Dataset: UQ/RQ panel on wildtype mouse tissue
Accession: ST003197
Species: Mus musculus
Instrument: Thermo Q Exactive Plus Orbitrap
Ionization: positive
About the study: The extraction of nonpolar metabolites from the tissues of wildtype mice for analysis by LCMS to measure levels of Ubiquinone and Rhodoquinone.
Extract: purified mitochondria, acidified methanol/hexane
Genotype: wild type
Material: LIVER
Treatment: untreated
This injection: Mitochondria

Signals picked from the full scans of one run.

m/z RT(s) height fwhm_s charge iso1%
700.556 260 4.5e4 7 - -
772.604 260 4.2e4 6 - -
791.529 260 3.5e4 9 - -
618.485 260 3.5e4 15 - -
670.529 260 3.2e4 11 - -
793.553 260 2.5e4 3 - -
970.747 260 2.4e4 4 - -
858.653 260 2.2e4 6 - -
639.576 260 2.1e4 5 - -
922.744 260 4.6e4 9 - -
659.515 260 4.1e4 20 - -
912.706 260 4.0e4 6 - -
883.682 260 4.0e4 10 - -
624.559 260 3.9e4 10 - -
891.690 260 3.9e4 14 - -
617.482 260 3.7e4 9 - -
937.735 260 3.4e4 13 - -
755.568 260 3.2e4 11 - -
831.640 260 3.2e4 6 - -
907.688 260 2.8e4 7 - -
846.622 260 2.7e4 4 - -
845.632 260 2.7e4 15 - -
916.670 260 2.3e4 14 - -
854.704 260 2.3e4 9 - -
792.670 260 2.2e4 6 - -
872.629 260 2.1e4 7 - -
751.055 260 2.0e4 7 - -
722.037 260 2.0e4 15 - -
649.542 260 1.9e4 6 - -
879.603 260 1.8e4 7 - -
722.490 261 5.3e4 6 - -
642.371 261 5.2e4 27 - -
774.586 261 4.0e4 15 - -
642.212 261 3.3e4 2 1 54
685.544 261 3.1e4 10 - -
611.351 261 3.0e4 18 - -
636.562 261 2.9e4 5 - -
675.522 261 2.8e4 6 - -
854.690 261 2.0e4 11 - -
767.512 261 4.6e4 4 - -
813.637 261 3.3e4 6 - -
817.446 261 3.0e4 8 - -
940.738 261 2.9e4 10 - -
627.406 261 2.6e4 4 - -
721.486 261 2.3e4 6 - -
762.556 261 2.1e4 7 - -
702.546 262 5.2e4 7 - -
904.631 262 4.3e4 3 1 63
761.570 262 4.3e4 5 - -
814.632 262 3.3e4 10 - -
687.552 262 3.0e4 10 - -
955.721 262 1.9e4 5 - -
641.492 262 1.7e4 6 - -
686.389 263 3.9e4 20 - -
918.712 263 3.6e4 17 - -
742.582 263 3.6e4 4 - -
892.692 263 3.2e4 14 - -
915.693 263 3.1e4 9 - -
696.602 263 2.9e4 5 - -
730.422 263 2.4e4 23 - -
902.678 263 2.1e4 5 - -
947.729 263 1.8e4 10 - -
694.606 263 4.5e4 6 - -
894.175 263 4.4e4 6 1 34
800.616 263 2.9e4 6 - -
676.533 263 2.8e4 8 - -
621.539 263 2.6e4 9 - -
942.727 263 2.6e4 9 - -
668.526 263 2.5e4 6 - -
623.549 263 2.3e4 5 - -
637.567 263 2.1e4 9 - -
651.561 263 1.7e4 6 - -
740.629 263 1.7e4 2 - -
701.561 264 3.7e4 4 - -
713.573 264 3.0e4 5 - -
610.526 264 2.5e4 4 - -
926.750 264 2.4e4 4 - -
930.683 264 2.1e4 8 - -
656.228 264 1.9e4 2 - -
661.484 264 5.3e4 2 - -
657.528 264 4.8e4 3 - -
815.624 264 4.2e4 3 - -
866.699 264 3.6e4 4 - -
775.573 264 3.5e4 6 - -
829.629 264 3.1e4 8 - -
913.733 264 3.0e4 5 - -
898.754 264 2.7e4 5 - -
876.642 264 1.9e4 9 - -
930.702 264 1.7e4 6 - -
922.718 265 5.8e4 6 - -
722.634 265 5.0e4 3 - -
766.656 265 4.6e4 6 1 48
810.685 265 4.2e4 3 - -
789.608 265 3.7e4 18 - -
796.674 265 3.2e4 10 - -
708.619 265 2.9e4 3 - -
931.693 265 2.8e4 6 - -
846.605 265 2.8e4 7 - -
710.613 265 2.7e4 8 - -
741.580 265 2.5e4 5 - -
734.554 265 2.3e4 7 - -
879.747 265 2.0e4 6 - -
753.644 265 2.0e4 7 - -
850.711 266 3.2e4 6 1 47
936.733 266 2.9e4 6 - -
853.696 266 2.5e4 4 - -
951.696 266 2.2e4 8 - -
964.730 266 2.1e4 7 - -
973.731 266 2.0e4 6 - -
906.726 266 1.9e4 4 - -
711.443 266 5.3e4 7 - -
780.540 266 2.8e4 4 - -
923.197 266 2.5e4 6 - -
923.745 267 4.4e4 10 - -
699.409 267 3.8e4 4 1 37
669.527 267 3.7e4 4 - -
781.669 267 1.9e4 7 - -
677.030 267 1.7e4 7 - -
665.461 268 5.9e4 5 - -
838.702 268 4.6e4 6 - -
769.569 268 3.9e4 5 - -
910.710 268 3.9e4 4 - -
773.432 268 2.9e4 3 - -
938.745 268 2.7e4 9 - -
953.760 268 2.6e4 6 - -
669.414 268 2.6e4 2 - -
753.497 268 2.4e4 7 - -
955.753 268 2.4e4 5 - -
612.354 268 2.3e4 2 - -
851.717 268 1.8e4 4 - -
639.592 268 1.8e4 4 - -
666.614 268 3.6e4 9 1 40
878.732 268 2.5e4 10 - -
976.735 268 2.5e4 2 - -
664.585 269 3.7e4 6 - -
692.611 269 3.2e4 6 - -
796.690 269 3.0e4 11 - -
797.670 269 2.4e4 6 - -
779.667 269 1.9e4 5 - -
638.584 269 5.9e4 6 - -
637.482 269 5.3e4 2 - -
736.635 269 5.0e4 8 - -
678.595 269 4.6e4 14 - -
722.628 269 4.4e4 4 - -
908.747 269 3.8e4 6 - -
839.693 269 3.1e4 6 - -
704.620 269 3.0e4 8 - -
612.519 269 2.7e4 6 - -
900.646 269 2.3e4 5 - -
748.648 269 2.0e4 7 - -
752.652 270 5.0e4 8 - -
637.389 270 4.9e4 4 - -
754.658 270 4.6e4 6 - -
829.637 270 4.3e4 2 - -
820.698 270 3.7e4 6 - -
655.580 270 2.8e4 6 - -
744.450 270 2.4e4 6 - -
637.579 271 5.3e4 7 - -
738.646 271 5.0e4 14 - -
743.434 271 4.9e4 3 - -
880.738 271 4.1e4 9 1 75
751.667 271 3.9e4 7 - -
645.586 271 3.6e4 6 - -
735.507 271 3.4e4 12 - -
630.621 271 3.2e4 3 - -
748.533 271 2.8e4 10 - -
987.753 271 2.5e4 6 1 72
985.762 271 2.4e4 7 - -
693.462 271 2.2e4 4 - -
998.778 271 1.7e4 5 - -
696.639 271 5.5e4 6 - -
925.726 271 5.4e4 4 - -
793.532 271 5.3e4 9 - -
933.684 271 5.3e4 7 - -
781.532 271 5.2e4 6 - -
945.736 271 4.9e4 10 1 75
674.592 271 4.2e4 8 - -
696.448 271 4.2e4 4 - -
827.661 271 4.2e4 7 - -
671.463 271 3.9e4 4 - -
975.760 271 3.8e4 5 - -
792.551 271 3.7e4 2 - -
991.731 271 3.7e4 4 - -
629.457 271 3.3e4 2 - -
990.735 271 3.2e4 5 - -
977.714 271 2.4e4 4 - -
989.730 271 2.4e4 6 - -
779.529 271 2.3e4 5 - -
704.512 271 2.2e4 7 - -
916.677 272 6.0e4 7 - -
629.371 272 5.9e4 2 - -
884.696 272 5.3e4 13 - -
887.671 272 5.2e4 2 - -
967.720 272 5.2e4 4 - -
841.691 272 5.1e4 2 - -
829.650 272 5.0e4 3 - -
826.676 272 4.7e4 10 - -
927.727 272 4.4e4 12 - -
817.465 272 4.4e4 4 1 57
855.670 272 4.4e4 5 - -
